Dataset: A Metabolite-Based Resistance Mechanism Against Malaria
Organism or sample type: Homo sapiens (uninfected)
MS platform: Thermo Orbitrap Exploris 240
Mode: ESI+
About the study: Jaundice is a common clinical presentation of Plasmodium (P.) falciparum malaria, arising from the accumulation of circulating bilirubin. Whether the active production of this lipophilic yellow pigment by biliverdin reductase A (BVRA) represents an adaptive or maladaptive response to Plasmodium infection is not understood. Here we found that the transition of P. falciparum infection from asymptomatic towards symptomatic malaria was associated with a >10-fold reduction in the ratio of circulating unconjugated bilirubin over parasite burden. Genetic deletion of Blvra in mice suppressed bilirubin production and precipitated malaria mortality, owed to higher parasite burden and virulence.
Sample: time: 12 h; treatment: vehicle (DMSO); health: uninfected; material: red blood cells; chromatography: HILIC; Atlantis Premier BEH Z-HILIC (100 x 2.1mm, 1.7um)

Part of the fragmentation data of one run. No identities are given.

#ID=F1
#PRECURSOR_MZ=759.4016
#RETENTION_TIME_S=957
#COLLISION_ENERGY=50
peak, m/e, I(rel)
1, 693.3794, 70
2, 654.3542, 100
3, 625.3460, 66
4, 467.1884, 96
5, 428.5266, 63

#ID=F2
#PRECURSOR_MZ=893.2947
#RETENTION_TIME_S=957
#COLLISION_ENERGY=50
peak, m/e, I(rel)
1, 866.4991, 84
2, 820.4802, 55
3, 767.4502, 100
4, 749.4481, 54
5, 726.4003, 42
6, 656.3618, 41
7, 655.3727, 52
8, 654.3588, 94
9, 571.3367, 51
10, 409.1903, 39

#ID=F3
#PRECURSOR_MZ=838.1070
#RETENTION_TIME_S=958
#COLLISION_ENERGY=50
peak, m/e, I(rel)
1, 733.1889, 30
2, 601.7014, 33
3, 299.1551, 29
4, 129.1024, 45
5, 120.0808, 28
6, 110.0714, 100

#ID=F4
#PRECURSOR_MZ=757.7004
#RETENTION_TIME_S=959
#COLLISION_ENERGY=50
peak, m/e, I(rel)
1, 751.4337, 44
2, 749.4422, 33
3, 693.3705, 49
4, 655.3671, 44
5, 654.3618, 100
6, 479.2741, 29
7, 467.1898, 53

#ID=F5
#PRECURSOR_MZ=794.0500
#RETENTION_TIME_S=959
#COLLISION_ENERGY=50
peak, m/e, I(rel)
1, 351.8389, 45
2, 120.0807, 61
3, 116.1328, 40
4, 110.0715, 100
5, 84.0805, 49

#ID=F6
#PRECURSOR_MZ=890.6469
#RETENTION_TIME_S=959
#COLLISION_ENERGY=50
peak, m/e, I(rel)
1, 867.5010, 20
2, 866.5104, 40
3, 820.4816, 23
4, 813.4218, 32
5, 795.4133, 22
6, 772.4261, 30
7, 768.4546, 43
8, 767.4411, 100
9, 749.4397, 34
10, 656.3685, 20
11, 655.3632, 29
12, 654.3555, 90
13, 637.3300, 29
14, 553.3074, 50
15, 524.2455, 22
16, 467.1892, 27
17, 441.1916, 20
18, 400.1620, 20

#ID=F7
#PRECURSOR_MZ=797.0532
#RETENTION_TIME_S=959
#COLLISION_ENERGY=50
peak, m/e, I(rel)
1, 772.9236, 23
2, 772.4207, 30
3, 768.4447, 35
4, 767.4353, 80
5, 749.4475, 29
6, 728.9006, 19
7, 693.3774, 24
8, 656.3668, 19
9, 655.3586, 26
10, 654.3588, 100
11, 637.3363, 21
12, 553.3093, 40
13, 538.2246, 30
14, 524.2527, 37
15, 497.2170, 22
16, 467.1920, 33
17, 466.2807, 22
18, 412.2231, 22

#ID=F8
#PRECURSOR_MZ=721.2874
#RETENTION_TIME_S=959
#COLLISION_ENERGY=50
peak, m/e, I(rel)
1, 591.3277, 100
2, 515.2144, 92
3, 509.5925, 99

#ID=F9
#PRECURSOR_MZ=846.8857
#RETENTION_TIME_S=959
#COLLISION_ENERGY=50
peak, m/e, I(rel)
1, 767.4495, 100
2, 553.3237, 85

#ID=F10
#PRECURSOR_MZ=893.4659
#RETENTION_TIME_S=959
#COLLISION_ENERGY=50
peak, m/e, I(rel)
1, 893.4644, 100
2, 890.2297, 42
3, 866.5010, 38
4, 791.4079, 38
5, 767.4413, 66
6, 737.4043, 29
7, 654.3608, 100
8, 636.8552, 30
9, 628.0464, 28
10, 585.3294, 26
11, 553.3067, 48
12, 524.2480, 31
13, 452.8486, 38

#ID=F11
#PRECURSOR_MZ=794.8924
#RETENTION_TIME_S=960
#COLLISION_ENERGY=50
peak, m/e, I(rel)
1, 520.4202, 74
2, 336.8477, 76
3, 110.0714, 88
4, 84.0806, 100

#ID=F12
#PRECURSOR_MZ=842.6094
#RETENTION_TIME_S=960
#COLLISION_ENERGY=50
peak, m/e, I(rel)
1, 838.5087, 48
2, 767.4355, 94
3, 716.0239, 49
4, 654.3573, 100
5, 553.3058, 50
6, 467.1831, 49
7, 425.6319, 44

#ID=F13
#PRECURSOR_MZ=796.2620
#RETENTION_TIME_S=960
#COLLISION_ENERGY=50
peak, m/e, I(rel)
1, 775.1255, 100

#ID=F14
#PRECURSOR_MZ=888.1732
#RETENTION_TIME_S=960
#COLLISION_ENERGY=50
peak, m/e, I(rel)
1, 2463.1936, 99
2, 1970.7284, 87
3, 1169.2590, 100

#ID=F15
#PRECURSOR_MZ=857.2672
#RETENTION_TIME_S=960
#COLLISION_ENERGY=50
peak, m/e, I(rel)
1, 4510.9199, 100
2, 920.0726, 80

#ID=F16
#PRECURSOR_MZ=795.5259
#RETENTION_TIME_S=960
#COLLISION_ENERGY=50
peak, m/e, I(rel)
1, 170.2362, 27
2, 110.0712, 100
3, 96.6534, 26
4, 95.0602, 29
5, 84.0805, 52

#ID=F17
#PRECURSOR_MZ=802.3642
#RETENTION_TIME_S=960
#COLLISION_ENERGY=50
peak, m/e, I(rel)
1, 802.3672, 100
2, 455.5401, 52

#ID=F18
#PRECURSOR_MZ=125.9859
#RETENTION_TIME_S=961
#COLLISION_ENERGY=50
peak, m/e, I(rel)
1, 108.0445, 100
2, 84.9598, 66
3, 80.0494, 47

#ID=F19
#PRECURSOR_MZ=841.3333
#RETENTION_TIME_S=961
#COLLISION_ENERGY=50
peak, m/e, I(rel)
1, 820.4870, 31
2, 813.4144, 27
3, 772.9236, 25
4, 772.4252, 26
5, 768.4498, 51
6, 767.4418, 100
7, 749.4418, 40
8, 693.3843, 28
9, 656.3704, 28
10, 655.3613, 33
11, 654.3560, 96
12, 553.3102, 63
13, 546.2604, 23
14, 524.2496, 32
15, 467.1889, 41
16, 466.2776, 25
17, 449.2535, 22
18, 441.1924, 23

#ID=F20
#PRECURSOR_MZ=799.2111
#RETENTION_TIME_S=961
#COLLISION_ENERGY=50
peak, m/e, I(rel)
1, 795.4739, 29
2, 767.4471, 50
3, 729.4032, 31
4, 654.3598, 100
5, 553.3039, 28
6, 513.2647, 25

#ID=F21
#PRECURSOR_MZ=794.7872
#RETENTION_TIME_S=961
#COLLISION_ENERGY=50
peak, m/e, I(rel)
1, 118.8734, 52
2, 110.0717, 100
3, 110.0223, 47
4, 86.0966, 60
5, 84.0806, 78

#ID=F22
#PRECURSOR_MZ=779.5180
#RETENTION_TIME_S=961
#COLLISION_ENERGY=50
peak, m/e, I(rel)
1, 561.6345, 100

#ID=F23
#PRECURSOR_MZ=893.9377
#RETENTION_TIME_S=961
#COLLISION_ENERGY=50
peak, m/e, I(rel)
1, 885.8863, 37
2, 866.4890, 48
3, 865.1762, 39
4, 772.9289, 41
5, 767.4338, 100
6, 654.3541, 78
7, 653.3592, 36

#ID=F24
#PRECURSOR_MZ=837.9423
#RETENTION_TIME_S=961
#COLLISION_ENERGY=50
peak, m/e, I(rel)
1, 175.5038, 21
2, 120.0817, 33
3, 117.6057, 22
4, 113.0968, 22
5, 110.0712, 100

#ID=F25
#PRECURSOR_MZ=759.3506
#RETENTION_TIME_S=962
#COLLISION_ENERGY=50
peak, m/e, I(rel)
1, 654.3576, 100
2, 531.2889, 34
3, 495.2273, 41

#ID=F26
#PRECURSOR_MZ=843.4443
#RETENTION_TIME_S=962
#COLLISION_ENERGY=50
peak, m/e, I(rel)
1, 843.4474, 45
2, 820.4659, 37
3, 796.1968, 34
4, 767.4459, 100
5, 749.4386, 45
6, 698.3992, 32
7, 654.3582, 73
8, 621.8550, 32
9, 524.2397, 37
10, 497.2171, 40
11, 467.1873, 32
12, 441.1960, 39
13, 425.2147, 34
14, 400.1644, 30

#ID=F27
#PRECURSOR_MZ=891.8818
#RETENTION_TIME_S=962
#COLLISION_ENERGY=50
peak, m/e, I(rel)
1, 889.2795, 93
2, 819.4271, 59
3, 767.4376, 100
4, 654.3544, 84
5, 553.3038, 79

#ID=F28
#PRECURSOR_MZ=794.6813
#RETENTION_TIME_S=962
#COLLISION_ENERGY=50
peak, m/e, I(rel)
1, 228.4297, 70
2, 110.0714, 100
3, 86.0960, 62
4, 85.3794, 50
5, 84.0807, 65

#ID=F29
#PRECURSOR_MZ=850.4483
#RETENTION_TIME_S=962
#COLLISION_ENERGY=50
peak, m/e, I(rel)
1, 514.3209, 98
2, 428.8695, 100

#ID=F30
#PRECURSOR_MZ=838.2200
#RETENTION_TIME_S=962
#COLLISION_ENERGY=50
peak, m/e, I(rel)
1, 149.5181, 20
2, 129.1022, 43
3, 125.4288, 19
4, 110.0708, 100
5, 94.2165, 18
6, 94.1684, 20
